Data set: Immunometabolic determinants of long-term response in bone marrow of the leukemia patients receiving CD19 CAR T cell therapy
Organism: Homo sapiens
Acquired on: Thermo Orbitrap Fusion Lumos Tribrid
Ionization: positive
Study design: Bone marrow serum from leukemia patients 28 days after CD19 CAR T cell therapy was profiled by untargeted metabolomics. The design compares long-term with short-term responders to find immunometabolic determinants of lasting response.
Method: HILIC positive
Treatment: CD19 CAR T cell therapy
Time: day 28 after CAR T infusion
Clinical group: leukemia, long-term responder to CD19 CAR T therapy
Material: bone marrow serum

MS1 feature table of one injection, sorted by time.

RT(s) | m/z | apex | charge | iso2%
81 | 401.305 | 3.0e5 | - | -
81 | 244.052 | 2.9e5 | - | -
81 | 411.326 | 2.8e5 | - | -
81 | 104.107 | 2.8e5 | - | -
81 | 155.107 | 2.4e5 | - | -
82 | 593.478 | 1.8e6 | 1 | -
82 | 295.227 | 1.6e6 | 1 | -
82 | 197.190 | 1.2e6 | - | -
82 | 439.342 | 9.7e5 | - | -
82 | 567.462 | 7.2e5 | 1 | -
82 | 261.206 | 5.3e5 | - | -
82 | 508.400 | 5.0e5 | - | -
82 | 554.441 | 5.0e5 | - | -
82 | 413.342 | 4.8e5 | - | -
82 | 97.065 | 4.1e5 | - | -
82 | 457.368 | 4.0e5 | - | -
82 | 261.160 | 3.9e5 | - | -
82 | 441.357 | 3.8e5 | - | -
82 | 569.476 | 3.2e5 | - | -
82 | 463.342 | 1.9e6 | 1 | -
82 | 447.347 | 1.8e6 | 1 | -
82 | 535.399 | 1.1e6 | - | -
82 | 549.451 | 8.9e5 | - | -
82 | 477.394 | 8.3e5 | - | -
82 | 386.275 | 8.0e5 | - | -
82 | 482.384 | 7.7e5 | - | -
82 | 429.336 | 7.7e5 | - | -
82 | 419.316 | 7.5e5 | - | -
82 | 445.331 | 7.4e5 | - | -
82 | 437.326 | 7.0e5 | - | -
82 | 241.180 | 6.8e5 | - | -
82 | 375.326 | 5.0e5 | - | -
82 | 393.300 | 4.8e5 | - | -
82 | 453.357 | 4.6e5 | - | -
82 | 137.096 | 4.0e5 | - | -
82 | 293.248 | 4.0e5 | - | -
82 | 405.300 | 3.0e5 | - | -
82 | 399.326 | 2.8e5 | - | -
82 | 218.154 | 2.5e5 | - | -
83 | 517.389 | 1.6e6 | 1 | -
83 | 495.404 | 1.3e6 | 1 | -
83 | 499.378 | 7.2e5 | - | -
83 | 479.337 | 6.6e5 | - | -
83 | 391.285 | 6.3e5 | - | -
83 | 512.431 | 5.1e5 | - | -
83 | 509.383 | 5.1e5 | - | -
83 | 533.384 | 4.9e5 | - | -
83 | 123.080 | 4.7e5 | - | -
83 | 451.342 | 4.5e5 | - | -
83 | 552.425 | 3.9e5 | - | -
83 | 511.399 | 3.3e5 | - | -
83 | 373.274 | 3.1e5 | - | -
83 | 115.054 | 2.5e5 | - | -
84 | 501.394 | 1.4e6 | 1 | -
84 | 537.415 | 1.4e6 | 1 | -
84 | 473.363 | 7.5e5 | - | -
84 | 80.049 | 6.5e5 | - | -
84 | 312.115 | 6.1e5 | - | -
84 | 481.352 | 5.8e5 | - | -
84 | 483.368 | 5.6e5 | - | -
84 | 489.357 | 5.4e5 | - | -
84 | 280.137 | 5.4e5 | - | -
84 | 407.316 | 5.3e5 | - | -
84 | 387.326 | 5.2e5 | - | -
84 | 208.170 | 5.0e5 | - | -
84 | 249.160 | 4.8e5 | - | -
84 | 526.410 | 4.7e5 | - | -
84 | 461.326 | 4.6e5 | - | -
84 | 343.263 | 4.3e5 | - | -
84 | 349.310 | 2.9e5 | - | -
84 | 417.300 | 2.9e5 | - | -
84 | 505.352 | 2.8e5 | - | -
84 | 135.080 | 2.3e5 | - | -
84 | 111.080 | 2.3e5 | - | -
84 | 493.389 | 1.4e6 | - | -
84 | 430.301 | 1.4e6 | - | -
84 | 556.457 | 1.2e6 | - | -
84 | 541.446 | 1.1e6 | - | -
84 | 505.425 | 9.2e5 | 1 | -
84 | 405.337 | 7.2e5 | - | -
84 | 133.101 | 6.7e5 | - | -
84 | 490.280 | 5.9e5 | - | -
84 | 507.367 | 5.3e5 | - | -
84 | 375.362 | 5.0e5 | - | -
84 | 561.413 | 4.6e5 | - | -
84 | 603.420 | 4.6e5 | - | -
84 | 361.274 | 4.5e5 | - | -
84 | 347.294 | 4.3e5 | - | -
84 | 536.403 | 3.8e5 | - | -
84 | 515.373 | 3.8e5 | - | -
84 | 435.311 | 3.6e5 | - | -
84 | 345.279 | 3.6e5 | - | -
84 | 173.132 | 3.3e5 | - | -
84 | 471.347 | 3.1e5 | - | -
84 | 363.253 | 2.9e5 | - | -
84 | 330.264 | 2.6e5 | - | -
84 | 449.326 | 2.5e5 | - | -
85 | 149.096 | 1.8e6 | - | -
85 | 328.233 | 1.2e6 | - | -
85 | 487.399 | 9.3e5 | - | -
85 | 315.134 | 8.3e5 | - | -
85 | 311.206 | 8.1e5 | - | -
85 | 545.377 | 6.5e5 | - | -
85 | 169.122 | 6.0e5 | - | -
85 | 151.112 | 5.0e5 | - | -
85 | 328.110 | 4.3e5 | - | -
85 | 264.176 | 4.1e5 | - | -
85 | 277.078 | 4.0e5 | - | -
85 | 438.379 | 3.1e5 | - | -
85 | 177.091 | 2.9e5 | - | -
85 | 120.081 | 2.4e5 | - | -
85 | 84.081 | 2.2e5 | - | -
85 | 120.044 | 2.2e5 | - | -
85 | 130.065 | 1.9e6 | - | -
85 | 107.049 | 1.8e6 | - | -
85 | 474.327 | 1.1e6 | - | -
85 | 194.118 | 9.7e5 | - | -
85 | 184.061 | 8.1e5 | - | -
85 | 219.077 | 7.9e5 | - | -
85 | 112.076 | 6.6e5 | - | -
85 | 221.154 | 5.8e5 | - | -
85 | 516.356 | 5.1e5 | - | -
85 | 205.159 | 5.0e5 | - | -
85 | 425.364 | 3.8e5 | - | -
85 | 267.195 | 3.5e5 | - | -
85 | 407.352 | 3.5e5 | - | -
85 | 319.263 | 3.0e5 | - | -
85 | 446.181 | 2.9e5 | - | -
85 | 551.394 | 2.9e5 | - | -
86 | 372.259 | 1.6e6 | - | -
86 | 329.233 | 8.6e5 | - | -
86 | 311.222 | 6.9e5 | - | -
86 | 465.322 | 4.9e5 | - | -
86 | 235.158 | 3.9e5 | - | -
86 | 230.140 | 3.6e5 | - | -
86 | 294.206 | 3.2e5 | - | -
86 | 130.086 | 2.8e5 | - | -
86 | 599.286 | 1.8e6 | 1 | -
86 | 597.271 | 1.6e6 | - | -
86 | 284.116 | 7.0e5 | - | -
86 | 487.337 | 4.8e5 | - | -
86 | 203.081 | 3.3e5 | - | -
86 | 295.137 | 3.2e5 | - | -
86 | 135.044 | 2.3e5 | - | -
87 | 253.165 | 1.4e6 | - | -
87 | 416.286 | 1.3e6 | - | -
87 | 132.044 | 1.1e6 | - | -
87 | 158.060 | 8.4e5 | - | -
87 | 289.257 | 3.8e5 | - | -
87 | 99.055 | 3.7e5 | - | -
87 | 128.071 | 2.6e5 | - | -
87 | 87.044 | 2.2e5 | - | -
87 | 150.099 | 2.1e5 | - | -
87 | 537.192 | 2.1e5 | - | -
88 | 141.102 | 8.4e5 | - | -
88 | 300.076 | 7.3e5 | - | -
88 | 498.379 | 5.4e5 | - | -
88 | 219.175 | 2.2e5 | - | -
88 | 75.044 | 1.8e5 | - | -
88 | 100.076 | 1.2e6 | - | -
88 | 274.274 | 4.7e5 | - | -
88 | 166.097 | 4.4e5 | - | -
88 | 459.368 | 4.4e5 | - | -
88 | 297.191 | 4.1e5 | - | -
88 | 416.262 | 3.1e5 | - | -
88 | 97.040 | 2.5e5 | - | -
88 | 191.143 | 2.1e5 | - | -
89 | 138.055 | 7.2e5 | - | -
89 | 314.217 | 5.6e5 | - | -
89 | 115.075 | 2.8e5 | - | -
89 | 510.354 | 2.0e5 | - | -
89 | 145.101 | 1.7e5 | - | -
89 | 205.134 | 4.0e5 | - | -
89 | 118.086 | 3.7e5 | - | -
89 | 156.138 | 2.5e5 | - | -
89 | 86.060 | 2.2e5 | - | -
90 | 504.338 | 2.1e5 | - | -
90 | 322.295 | 2.0e5 | - | -
90 | 226.180 | 1.7e6 | 1 | -
90 | 244.191 | 1.2e6 | - | -
90 | 613.301 | 7.5e5 | - | -
90 | 358.244 | 4.7e5 | - | -
91 | 102.128 | 1.1e6 | - | -
91 | 485.384 | 4.0e5 | - | -
91 | 221.165 | 2.2e5 | - | -
91 | 101.060 | 1.9e5 | - | -
92 | 79.021 | 4.0e5 | - | -
92 | 268.999 | 3.7e5 | - | -
92 | 271.014 | 2.1e5 | - | -
92 | 500.395 | 2.1e5 | - | -
92 | 448.350 | 1.7e5 | - | -
92 | 178.287 | 1.1e6 | - | -
92 | 125.004 | 3.7e5 | - | -
92 | 184.060 | 3.0e5 | - | -
92 | 98.984 | 2.9e5 | - | -
92 | 363.180 | 2.0e5 | - | -
93 | 217.105 | 6.5e5 | - | -
93 | 346.222 | 6.3e5 | - | -
93 | 402.269 | 2.6e5 | - | -
93 | 526.377 | 2.3e5 | - | -
